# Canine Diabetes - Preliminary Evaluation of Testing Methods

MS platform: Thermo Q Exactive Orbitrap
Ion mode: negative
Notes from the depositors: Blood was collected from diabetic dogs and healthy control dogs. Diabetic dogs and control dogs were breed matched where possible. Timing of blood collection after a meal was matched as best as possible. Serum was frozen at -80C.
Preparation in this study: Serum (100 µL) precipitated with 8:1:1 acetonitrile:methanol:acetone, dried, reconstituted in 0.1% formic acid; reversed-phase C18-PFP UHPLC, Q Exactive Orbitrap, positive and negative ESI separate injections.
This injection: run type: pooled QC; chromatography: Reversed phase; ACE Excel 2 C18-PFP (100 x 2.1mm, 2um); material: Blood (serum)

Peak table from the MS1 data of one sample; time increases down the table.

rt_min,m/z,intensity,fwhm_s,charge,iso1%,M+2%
1.17,111.020,1.5e5,3,-,-,-
1.17,148.025,1.6e5,2,-,-,-
1.17,86.024,1.3e5,3,-,-,-
1.17,621.121,4.2e5,6,1,28,-
1.17,203.104,2.8e5,2,-,-,-
1.17,583.174,5.7e5,4,1,29,-
1.17,74.024,2.9e5,3,-,-,-
1.17,445.580,2.4e5,3,-,-,-
1.17,235.039,1.9e5,2,-,-,-
1.18,103.004,7.6e5,5,-,-,-
1.18,643.103,1.6e5,9,-,-,-
1.18,278.125,1.0e5,1,-,-,-
1.18,92.007,2.3e5,25,-,-,-
1.19,161.009,2.5e5,5,-,-,-
1.20,351.014,2.1e5,1,-,-,-
1.20,180.059,1.5e5,4,-,-,-
1.20,96.969,7.3e5,35,-,-,-
1.20,224.023,3.5e5,2,-,-,-
1.20,228.049,1.7e5,2,-,-,-
1.21,115.021,2.8e5,3,-,-,-
1.21,323.007,9.8e4,1,-,-,-
1.21,98.024,1.8e5,3,-,-,-
1.21,264.965,7.8e5,4,1,7,-
1.21,125.001,5.8e5,4,-,-,-
1.21,203.014,4.5e5,4,-,-,-
1.21,88.012,3.4e5,1,-,-,-
1.21,100.988,3.3e5,17,-,-,-
1.21,144.030,3.1e5,4,-,-,-
1.21,306.998,2.4e5,4,-,-,-
1.21,175.025,2.0e5,2,-,-,-
1.21,231.031,1.1e5,4,-,-,-
1.21,308.991,1.1e5,1,-,-,-
1.22,146.082,7.7e5,1,-,-,-
1.22,307.034,6.2e5,5,-,-,-
1.22,90.992,5.7e5,46,-,-,-
1.22,217.012,2.4e5,1,-,-,-
1.22,245.028,2.2e5,2,-,-,-
1.22,188.020,1.1e5,3,-,-,-
1.22,447.087,1.0e5,3,-,-,-
1.22,221.012,5.0e5,4,-,-,-
1.22,115.003,4.2e5,4,-,-,-
1.22,232.975,3.4e5,7,-,-,-
1.22,159.030,1.2e5,2,-,-,-
1.22,244.991,4.0e5,4,-,-,-
1.22,128.035,3.5e5,2,-,-,-
1.22,221.030,3.1e5,2,-,-,-
1.22,126.998,2.2e5,2,-,-,-
1.22,278.124,4.8e5,2,-,-,-
1.22,119.035,3.8e5,2,-,-,-
1.22,188.949,2.9e5,3,-,-,-
1.22,116.072,2.3e5,2,-,-,-
1.22,189.046,2.2e5,4,-,-,-
1.22,235.046,1.6e5,2,-,-,-
1.22,130.999,9.8e4,2,-,-,-
1.23,189.034,5.4e5,2,1,14,-
1.23,147.030,3.7e5,6,-,-,-
1.23,232.939,2.7e5,4,-,-,-
1.23,154.062,2.0e5,1,-,-,-
1.23,173.093,1.9e5,2,-,-,-
1.23,436.193,1.8e5,1,-,-,-
1.23,188.093,1.6e5,1,-,-,-
1.23,278.980,1.5e5,6,-,-,-
1.23,146.983,5.9e5,7,-,-,-
1.23,129.017,4.4e5,6,-,-,-
1.23,173.009,3.3e5,2,-,-,-
1.23,197.068,2.6e5,14,-,-,-
1.23,217.083,2.4e5,2,-,-,-
1.23,234.135,1.7e5,1,-,-,-
1.23,75.008,1.7e5,29,-,-,-
1.23,163.061,1.5e5,2,-,-,-
1.23,84.009,1.4e5,14,-,-,-
1.23,72.992,5.7e5,46,-,-,-
1.23,145.014,4.7e5,3,-,-,-
1.23,324.093,1.8e5,2,-,-,-
1.23,306.962,1.6e5,4,-,-,-
1.23,259.057,1.2e5,1,-,-,-
1.24,114.056,1.3e5,2,-,-,-
1.24,351.997,2.5e5,5,-,-,-
1.24,92.007,2.2e5,5,-,-,-
1.24,148.980,2.2e5,5,-,-,-
1.24,118.015,1.6e5,31,-,-,-
1.24,132.868,1.5e5,9,-,-,-
1.24,330.995,1.1e5,5,-,-,-
1.24,404.064,1.1e5,4,-,-,-
1.24,262.972,3.6e5,7,-,-,-
1.24,83.025,2.2e5,34,-,-,-
1.24,425.043,1.6e5,3,-,-,-
1.24,269.025,1.3e5,5,-,-,-
1.24,113.989,1.2e5,4,-,-,-
1.24,208.974,1.0e5,5,-,-,-
1.24,207.051,9.9e4,13,-,-,-
1.25,148.955,1.6e5,16,-,-,-
1.25,224.999,9.9e4,4,-,-,-
1.25,169.062,2.0e5,2,-,-,-
1.25,89.077,1.1e5,1,-,-,-
1.25,165.023,1.1e5,2,-,-,-
1.25,187.109,3.9e5,3,-,-,-
1.25,134.865,1.4e5,6,-,-,-
1.26,354.014,1.3e5,8,-,-,-
1.26,335.013,1.0e5,7,-,-,-
